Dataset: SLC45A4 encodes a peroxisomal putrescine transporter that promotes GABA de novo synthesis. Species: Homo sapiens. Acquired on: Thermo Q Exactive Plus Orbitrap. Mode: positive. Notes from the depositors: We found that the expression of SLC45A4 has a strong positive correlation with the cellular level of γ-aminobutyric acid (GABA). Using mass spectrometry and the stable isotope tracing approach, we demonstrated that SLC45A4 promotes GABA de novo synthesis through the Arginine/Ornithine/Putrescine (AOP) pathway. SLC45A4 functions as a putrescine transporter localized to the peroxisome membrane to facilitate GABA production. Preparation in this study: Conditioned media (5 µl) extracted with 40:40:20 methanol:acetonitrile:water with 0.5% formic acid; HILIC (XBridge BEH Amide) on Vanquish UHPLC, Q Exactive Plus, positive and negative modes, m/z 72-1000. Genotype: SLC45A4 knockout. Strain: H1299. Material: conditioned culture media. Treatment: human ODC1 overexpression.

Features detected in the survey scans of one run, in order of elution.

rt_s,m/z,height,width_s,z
119,214.984,1.1e5,6,-
119,355.233,1.0e5,4,-
119,369.224,9.1e4,11,-
119,299.149,8.9e4,3,-
119,327.142,8.6e4,4,-
119,631.414,8.5e4,4,2
119,200.238,8.4e4,4,-
119,481.317,8.4e4,4,-
119,403.102,7.4e4,15,-
119,179.118,7.3e4,14,-
119,198.149,6.9e4,10,-
119,289.162,6.8e4,5,-
119,184.133,6.5e4,14,-
119,153.103,6.3e4,13,-
119,316.175,6.2e4,2,-
119,236.165,5.8e4,4,-
119,152.107,2.0e5,4,-
119,297.218,1.9e5,4,-
119,504.338,1.9e5,4,-
119,522.356,1.8e5,4,-
119,697.454,1.6e5,4,2
119,719.467,1.6e5,4,-
119,592.391,1.5e5,5,-
119,741.480,1.4e5,4,2
119,763.493,1.3e5,4,2
119,191.092,1.1e5,4,-
119,126.067,1.0e5,5,-
119,326.196,1.0e5,4,-
119,291.117,9.8e4,4,-
119,649.384,9.4e4,4,-
119,372.260,8.8e4,4,-
119,421.762,8.2e4,3,-
119,82.053,7.3e4,222,-
119,258.279,7.1e4,3,-
119,209.139,7.0e4,6,-
119,209.129,6.9e4,12,-
119,272.295,6.7e4,4,-
119,808.021,6.6e4,4,-
119,126.092,6.2e4,6,-
119,161.046,6.1e4,9,-
